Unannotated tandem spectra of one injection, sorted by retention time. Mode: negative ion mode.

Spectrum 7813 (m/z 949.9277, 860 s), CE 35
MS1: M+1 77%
96.0137 6
110.0356 7
185.8233 9
200.0688 13
238.1389 11
269.2476 23
283.2625 41
297.2784 18
338.3665 11
351.2401 11
579.2744 11
653.7452 14
906.0444 14
949.9295 100

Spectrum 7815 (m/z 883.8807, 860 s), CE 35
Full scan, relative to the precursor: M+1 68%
91.0245 3
112.0083 4
255.2310 9
283.2625 63
883.8805 100

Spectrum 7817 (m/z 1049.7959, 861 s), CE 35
102.0970 51
149.9265 60
558.3742 74
884.2330 100
966.1105 99

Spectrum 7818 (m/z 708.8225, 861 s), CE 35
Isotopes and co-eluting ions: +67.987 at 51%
93.0185 49
123.1036 46
146.0093 50
158.1238 47
164.9270 88
174.9564 100
185.1152 48
368.8887 79
559.9567 51

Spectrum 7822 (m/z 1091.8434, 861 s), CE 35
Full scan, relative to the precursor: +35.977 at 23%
104.9443 78
106.1346 49
180.2137 84
239.1606 69
324.1266 87
425.0931 85
425.4687 83
566.8347 95
579.7697 93
944.4518 100

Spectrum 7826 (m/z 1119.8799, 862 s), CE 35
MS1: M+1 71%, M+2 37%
143.1676 3
157.1305 3
241.8799 4
348.6705 3
353.2261 4
384.0282 3
713.7681 4
787.2920 4
933.1473 4
941.7802 100
1055.8676 8

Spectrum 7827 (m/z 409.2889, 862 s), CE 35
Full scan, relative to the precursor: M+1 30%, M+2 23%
75.7421 22
93.7439 24
96.9889 24
104.6228 25
117.5515 23
122.3030 26
147.2908 33
147.2994 43
147.3086 100
147.3190 65
147.3272 44
147.3370 23
173.4016 95
173.4111 69
182.4147 31
189.5940 22
203.9364 25
300.3814 22
364.9089 22

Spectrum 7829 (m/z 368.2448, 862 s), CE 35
64.0354 26
65.9250 25
181.0349 29
199.0448 33
224.0769 37
231.9303 28
240.0093 27
268.0651 32
296.0973 38
300.8414 29
324.0909 100

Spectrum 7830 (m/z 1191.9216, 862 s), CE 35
112.8526 6
114.0776 6
116.8877 7
130.0443 7
130.9964 8
166.1276 8
185.9130 9
203.1024 10
213.2682 9
261.8608 10
425.1622 10
595.6146 11
620.2804 11
793.7869 10
1013.8194 100
1034.3667 13
1055.8636 62

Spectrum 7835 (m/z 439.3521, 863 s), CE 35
94.0943 37
146.0928 42
164.1753 39
166.9232 100
174.9560 43
197.9765 34
234.9101 71
236.8601 41

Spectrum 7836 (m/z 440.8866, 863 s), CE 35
68.9332 10
71.0333 9
91.0010 10
94.9248 12
104.9456 11
110.0830 10
139.9896 9
146.9603 28
174.9551 100
298.1070 11
304.9124 64

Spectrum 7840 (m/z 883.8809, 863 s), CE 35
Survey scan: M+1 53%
114.0156 13
114.9838 11
133.0046 14
283.2625 68
463.7692 19
505.8461 24
623.8142 20
632.9274 26
883.8809 100

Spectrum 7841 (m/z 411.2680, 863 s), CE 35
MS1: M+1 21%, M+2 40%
78.9184 100
83.8839 41
96.9890 41
162.7967 41

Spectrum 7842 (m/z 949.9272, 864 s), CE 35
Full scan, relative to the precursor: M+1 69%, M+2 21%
103.9638 14
151.9212 16
259.1360 24
269.2454 31
283.2620 41
298.0248 21
330.9388 23
380.3940 26
425.4244 28
428.9887 28
655.2149 24
884.0412 26
949.9285 100

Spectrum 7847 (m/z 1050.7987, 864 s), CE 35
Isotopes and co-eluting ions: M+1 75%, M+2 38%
112.9060 58
117.9970 50
174.0896 62
229.8667 70
278.9349 89
471.2465 81
478.4489 90
586.5431 100

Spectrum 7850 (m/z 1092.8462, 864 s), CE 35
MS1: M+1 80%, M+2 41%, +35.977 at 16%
134.0576 65
134.1033 58
151.1829 56
162.1836 70
198.2487 63
240.2440 76
244.9242 73
315.7737 79
320.0410 74
325.0142 100
526.8166 79
695.1862 83
738.6454 90
835.1272 79
967.5093 77
1068.3569 93

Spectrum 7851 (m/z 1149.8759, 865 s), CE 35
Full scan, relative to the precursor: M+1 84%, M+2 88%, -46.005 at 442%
144.1133 10
149.1395 10
192.2010 13
208.8346 14
286.1908 13
308.7674 13
485.9815 15
737.7982 15
773.1028 15
794.8423 15
808.1470 16
868.5956 16
997.7872 16
1013.8210 100

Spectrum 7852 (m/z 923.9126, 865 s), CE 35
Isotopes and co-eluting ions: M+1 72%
98.1015 10
117.8493 9
120.9716 11
121.0726 13
160.8388 12
171.9403 11
283.2632 15
321.9590 14
343.7573 12
524.4906 16
554.0710 14
560.1917 16
743.6092 18
745.5970 21
877.7007 18
923.9119 100

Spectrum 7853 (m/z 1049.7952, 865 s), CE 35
104.9246 45
110.9732 53
114.8991 54
123.9269 59
151.0946 77
211.8768 73
274.8588 87
423.4845 94
894.9139 94
994.9249 100

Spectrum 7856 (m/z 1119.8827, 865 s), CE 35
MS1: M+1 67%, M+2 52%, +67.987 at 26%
141.9220 4
148.0369 4
189.7931 4
277.2593 4
290.8610 4
304.3338 5
406.7283 5
429.9849 5
444.6724 4
454.3892 5
891.4602 6
937.4668 5
941.7804 100
1055.8578 7

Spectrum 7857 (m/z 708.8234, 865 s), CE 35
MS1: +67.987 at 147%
125.9251 49
125.9307 41
164.9273 81
174.9560 100
368.8870 49
378.2517 50
494.8911 55

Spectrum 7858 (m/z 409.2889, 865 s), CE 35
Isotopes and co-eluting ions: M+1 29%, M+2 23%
75.9997 63
78.0075 78
92.9276 68
95.0030 75
104.8886 100
206.9746 71
213.1603 75
261.2072 72
361.7452 73

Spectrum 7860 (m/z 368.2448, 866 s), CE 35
67.9577 38
128.1629 30
133.0192 33
171.1696 34
179.0302 35
224.0762 67
296.0959 56
324.0914 100

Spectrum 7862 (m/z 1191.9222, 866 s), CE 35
133.9819 7
146.1287 8
260.3022 9
272.8537 9
278.1370 9
297.0381 9
409.9806 11
452.3960 10
997.7901 14
1013.8194 100
1055.8665 91

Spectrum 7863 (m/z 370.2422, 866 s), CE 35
65.9955 54
68.9952 92
112.9849 100
128.8306 44
203.0245 40
230.2113 47

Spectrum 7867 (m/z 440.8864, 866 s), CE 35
75.8901 16
146.9608 35
174.0203 16
174.9551 100
241.0879 17
304.9123 82
359.2690 17

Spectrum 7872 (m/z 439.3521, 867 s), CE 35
132.0024 33
166.9232 100
174.9551 42
218.2369 31
219.2456 28

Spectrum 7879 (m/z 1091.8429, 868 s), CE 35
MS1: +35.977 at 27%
112.8436 50
137.8791 81
165.9747 100
208.2092 81
365.2425 94
517.5327 93
629.5471 95
817.3603 98
925.4376 95

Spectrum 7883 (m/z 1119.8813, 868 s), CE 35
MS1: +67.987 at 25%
125.0594 3
139.0841 3
189.0262 3
208.9123 4
309.3857 4
312.9924 4
445.1160 4
888.8328 5
941.7798 100
972.7113 5
1055.8671 7

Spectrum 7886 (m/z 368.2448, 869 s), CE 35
72.0426 28
83.9501 26
95.9087 29
112.8770 25
183.0995 26
201.9323 32
224.0760 84
264.0342 30
296.0982 32
324.0912 100
365.6743 28

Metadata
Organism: Homo sapiens
Mass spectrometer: Obitrap ID-X Tribrid
Method: HILIC, negative ESI, metabolomics
Clinical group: deceased body donor
Time: 219 days post-mortem
Decomposition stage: Skeletonised
Material: tibial bone
Title: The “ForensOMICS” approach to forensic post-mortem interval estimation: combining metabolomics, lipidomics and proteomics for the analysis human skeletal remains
